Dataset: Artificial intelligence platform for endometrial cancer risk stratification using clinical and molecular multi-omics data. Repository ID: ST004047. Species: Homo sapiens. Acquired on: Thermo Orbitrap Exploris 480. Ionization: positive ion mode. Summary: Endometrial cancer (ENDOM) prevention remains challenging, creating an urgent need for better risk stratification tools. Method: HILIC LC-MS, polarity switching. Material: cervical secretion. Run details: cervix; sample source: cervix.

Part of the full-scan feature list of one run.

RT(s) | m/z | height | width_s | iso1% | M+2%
27 | 480.425 | 6.1e6 | 3 | - | -
27 | 457.350 | 4.7e6 | 3 | 25 | -
27 | 496.420 | 1.4e7 | 3 | - | -
27 | 468.389 | 7.0e6 | 3 | - | -
27 | 501.375 | 5.2e6 | 3 | - | -
27 | 473.344 | 5.0e6 | 2 | - | -
28 | 540.447 | 7.9e6 | 3 | 29 | -
29 | 663.453 | 7.3e8 | 3 | 48 | 11
29 | 607.391 | 1.3e8 | 3 | 39 | 8
29 | 708.511 | 8.9e7 | 3 | 49 | 12
29 | 551.328 | 4.8e7 | 3 | 38 | 7
29 | 736.542 | 3.3e7 | 3 | 52 | 16
29 | 495.265 | 3.2e7 | 3 | 32 | 7
29 | 73.718 | 2.7e7 | 3 | - | -
29 | 73.829 | 1.3e7 | 3 | - | -
29 | 685.435 | 1.3e7 | 4 | 42 | -
29 | 463.448 | 1.2e7 | 3 | 27 | -
29 | 680.480 | 1.2e7 | 3 | 65 | 17
29 | 701.409 | 9.8e6 | 3 | 47 | -
29 | 422.378 | 5.3e6 | 3 | - | -
29 | 327.078 | 4.8e6 | 3 | 20 | -
29 | 383.140 | 4.5e6 | 3 | - | -
29 | 628.374 | 4.3e6 | 3 | 44 | -
29 | 512.415 | 4.2e6 | 3 | 32 | -
29 | 78.724 | 3.6e6 | 3 | - | -
29 | 73.940 | 3.2e6 | 3 | - | -
29 | 407.385 | 6.4e7 | 3 | 24 | -
29 | 637.305 | 2.2e7 | 3 | 32 | -
29 | 379.354 | 1.5e7 | 3 | 23 | -
29 | 365.338 | 1.2e7 | 3 | 16 | 11
29 | 473.318 | 9.7e6 | 3 | - | -
29 | 536.428 | 8.8e6 | 3 | 32 | -
29 | 499.333 | 8.8e6 | 3 | 34 | -
29 | 393.370 | 8.2e6 | 3 | 28 | -
29 | 531.274 | 7.1e6 | 3 | 43 | -
29 | 398.363 | 5.9e6 | 3 | - | -
29 | 119.085 | 5.4e6 | 2 | - | -
29 | 653.441 | 5.3e6 | 3 | 40 | -
29 | 584.473 | 5.2e6 | 2 | - | -
29 | 480.513 | 5.1e6 | 4 | 38 | -
29 | 355.070 | 4.9e6 | 3 | 30 | -
29 | 508.545 | 4.9e6 | 4 | 51 | -
29 | 566.439 | 4.8e6 | 3 | - | -
29 | 586.438 | 4.0e6 | 3 | - | -
29 | 442.354 | 3.6e6 | 3 | 40 | -
29 | 368.388 | 3.6e6 | 3 | - | -
29 | 203.086 | 3.2e6 | 5 | - | -
30 | 336.312 | 1.2e8 | 3 | 20 | -
30 | 326.342 | 6.2e7 | 3 | 25 | -
30 | 538.444 | 3.3e7 | 3 | 29 | -
30 | 340.357 | 2.3e7 | 3 | 20 | -
30 | 642.342 | 1.4e7 | 3 | 43 | -
30 | 149.023 | 1.1e7 | 3 | - | -
30 | 430.378 | 6.2e6 | 3 | - | -
30 | 397.201 | 5.8e6 | 3 | 26 | -
30 | 710.368 | 5.2e6 | 3 | - | -
30 | 323.292 | 4.6e6 | 3 | - | -
30 | 428.388 | 4.6e6 | 3 | - | -
30 | 423.381 | 4.5e6 | 4 | - | -
30 | 402.373 | 4.4e6 | 3 | - | -
30 | 354.373 | 4.1e6 | 3 | - | -
30 | 473.281 | 3.4e6 | 3 | - | -
30 | 480.365 | 3.4e6 | 2 | - | -
31 | 530.234 | 5.3e7 | 3 | 39 | 8
31 | 298.310 | 5.2e7 | 3 | 20 | -
31 | 312.326 | 4.6e7 | 3 | 24 | -
31 | 433.177 | 3.9e7 | 3 | 26 | 25
31 | 351.323 | 3.6e7 | 3 | - | -
31 | 439.190 | 1.9e7 | 3 | 35 | -
31 | 429.373 | 1.2e7 | 4 | - | -
31 | 270.279 | 1.0e7 | 3 | - | -
31 | 260.238 | 9.7e6 | 3 | - | -
31 | 478.462 | 7.2e6 | 3 | 33 | -
31 | 144.982 | 6.2e6 | 3 | - | -
31 | 678.254 | 5.6e6 | 3 | 38 | -
31 | 872.494 | 5.2e6 | 3 | 55 | -
31 | 181.101 | 4.2e6 | 3 | - | -
31 | 478.235 | 4.2e6 | 3 | - | -
31 | 121.966 | 3.4e6 | 3 | - | -
31 | 742.603 | 3.3e6 | 3 | - | -
31 | 376.259 | 7.1e8 | 3 | 23 | 3
31 | 232.133 | 4.7e8 | 3 | 16 | 1
31 | 421.317 | 1.2e8 | 3 | 28 | 4
31 | 393.286 | 7.0e7 | 3 | 22 | 4
31 | 338.342 | 4.5e7 | 3 | 25 | -
31 | 284.295 | 2.9e7 | 3 | 20 | -
31 | 188.071 | 2.2e7 | 3 | 14 | -
31 | 203.094 | 1.6e7 | 3 | - | -
31 | 482.381 | 8.8e6 | 3 | 30 | -
31 | 310.310 | 6.8e6 | 6 | 24 | -
31 | 670.546 | 5.5e6 | 3 | - | -
31 | 399.218 | 4.6e6 | 3 | - | -
31 | 450.431 | 4.4e6 | 3 | - | -
31 | 562.518 | 4.1e6 | 3 | - | -
31 | 147.080 | 4.0e6 | 3 | - | -
31 | 394.270 | 3.7e6 | 3 | - | -
31 | 160.076 | 3.7e6 | 2 | - | -
31 | 309.276 | 3.6e6 | 3 | - | -
32 | 282.279 | 2.5e8 | 3 | 22 | 2
32 | 449.348 | 3.8e7 | 3 | 22 | -
32 | 256.264 | 3.8e7 | 4 | 14 | -
32 | 352.321 | 2.2e7 | 3 | 23 | -
32 | 485.290 | 1.7e7 | 3 | 30 | -
32 | 280.250 | 1.4e7 | 3 | - | -
32 | 530.347 | 1.2e7 | 3 | - | -
32 | 265.253 | 1.2e7 | 3 | 20 | -
32 | 358.331 | 1.1e7 | 3 | 27 | -
32 | 204.102 | 7.5e6 | 3 | - | -
32 | 226.180 | 7.3e6 | 3 | - | -
32 | 520.508 | 6.9e6 | 3 | 46 | -
32 | 335.294 | 6.8e6 | 3 | - | -
32 | 292.202 | 6.7e6 | 3 | - | -
32 | 336.326 | 6.7e6 | 3 | - | -
32 | 354.337 | 6.5e6 | 3 | - | -
32 | 247.242 | 5.9e6 | 3 | - | -
32 | 528.218 | 5.6e6 | 4 | 39 | -
32 | 598.489 | 4.2e6 | 3 | - | -
32 | 198.185 | 4.2e6 | 5 | - | -
32 | 333.300 | 4.1e6 | 3 | - | -
32 | 400.158 | 4.0e6 | 2 | - | -
32 | 930.536 | 3.9e6 | 3 | 59 | -
32 | 403.281 | 3.6e6 | 3 | - | -
33 | 437.176 | 8.2e7 | 3 | 38 | -
33 | 295.261 | 1.7e7 | 3 | - | -
33 | 377.326 | 1.4e7 | 3 | - | -
33 | 277.078 | 7.3e6 | 3 | - | -
33 | 363.310 | 6.7e6 | 3 | - | -
33 | 364.144 | 6.6e6 | 3 | 30 | -
33 | 347.218 | 6.6e6 | 3 | - | -
33 | 394.352 | 6.2e6 | 3 | 31 | -
33 | 456.274 | 5.6e6 | 3 | - | -
33 | 291.253 | 4.5e6 | 2 | - | -
33 | 324.290 | 4.1e6 | 3 | - | -
33 | 316.284 | 4.0e6 | 3 | - | -
33 | 296.258 | 4.3e8 | 3 | 19 | 2
33 | 279.232 | 1.4e8 | 3 | 17 | -
33 | 298.274 | 6.5e7 | 3 | 15 | -
33 | 339.300 | 4.0e7 | 4 | 22 | -
33 | 438.379 | 3.1e7 | 3 | 29 | -
33 | 261.222 | 2.7e7 | 4 | 20 | 13
33 | 318.240 | 2.6e7 | 3 | 18 | -
33 | 251.237 | 2.2e7 | 3 | 19 | -
33 | 233.227 | 1.8e7 | 3 | 22 | -
33 | 421.352 | 1.7e7 | 3 | 25 | -
33 | 458.347 | 1.5e7 | 3 | 27 | -
33 | 335.279 | 1.3e7 | 3 | 19 | 15
33 | 245.227 | 1.3e7 | 5 | - | -
33 | 243.211 | 9.7e6 | 3 | 19 | -
33 | 452.394 | 9.4e6 | 3 | 26 | -
33 | 95.086 | 9.2e6 | 7 | - | -
33 | 81.070 | 8.4e6 | 5 | - | -
33 | 109.101 | 7.1e6 | 10 | - | -
33 | 341.316 | 6.5e6 | 3 | 23 | -
33 | 169.122 | 6.4e6 | 3 | - | -
33 | 281.247 | 6.4e6 | 3 | - | -
33 | 183.138 | 5.8e6 | 3 | - | -
33 | 118.065 | 5.8e6 | 5 | - | -
33 | 135.117 | 5.8e6 | 3 | - | -
33 | 441.321 | 5.5e6 | 3 | - | -
33 | 156.138 | 4.9e6 | 3 | - | -
33 | 466.410 | 4.4e6 | 3 | - | -
33 | 195.123 | 4.4e6 | 4 | - | -
33 | 121.101 | 4.2e6 | 5 | - | -
33 | 253.253 | 4.1e6 | 3 | - | -
33 | 299.259 | 3.9e6 | 3 | - | -
33 | 349.294 | 3.5e6 | 3 | - | -
33 | 123.117 | 3.3e6 | 5 | - | -
33 | 380.337 | 3.3e6 | 4 | - | -
33 | 153.127 | 3.2e6 | 2 | - | -
34 | 415.211 | 3.4e8 | 3 | 27 | 5
34 | 119.086 | 5.9e7 | 3 | 9 | -
34 | 294.243 | 5.8e7 | 5 | 17 | -
34 | 460.269 | 5.2e7 | 3 | 32 | 6
34 | 272.259 | 3.7e7 | 3 | 20 | -
34 | 502.373 | 3.0e7 | 3 | 30 | -
34 | 277.216 | 2.4e7 | 5 | 20 | -
34 | 437.193 | 2.2e7 | 3 | 21 | -
34 | 453.167 | 2.1e7 | 4 | 27 | -
34 | 307.248 | 2.1e7 | 3 | - | -
34 | 379.305 | 1.9e7 | 3 | 18 | -
34 | 432.238 | 1.5e7 | 3 | 22 | -
34 | 424.363 | 1.4e7 | 5 | 29 | -
34 | 135.080 | 1.4e7 | 3 | - | -
34 | 91.054 | 1.2e7 | 5 | - | -
34 | 312.253 | 1.0e7 | 5 | - | -
34 | 281.139 | 9.7e6 | 3 | - | -
34 | 300.290 | 9.3e6 | 3 | 20 | -
34 | 107.086 | 8.8e6 | 4 | - | -
34 | 407.337 | 7.9e6 | 3 | - | -
34 | 239.149 | 7.2e6 | 4 | - | -
34 | 270.243 | 6.6e6 | 3 | - | -
34 | 295.118 | 5.1e6 | 3 | - | -
34 | 410.347 | 5.1e6 | 3 | - | -
34 | 552.482 | 5.0e6 | 3 | - | -
34 | 393.321 | 4.8e6 | 3 | - | -
34 | 488.300 | 4.6e6 | 3 | - | -
34 | 179.143 | 4.2e6 | 5 | - | -
34 | 324.274 | 3.9e6 | 3 | - | -
34 | 295.227 | 3.8e6 | 5 | - | -
34 | 453.188 | 3.4e6 | 4 | - | -
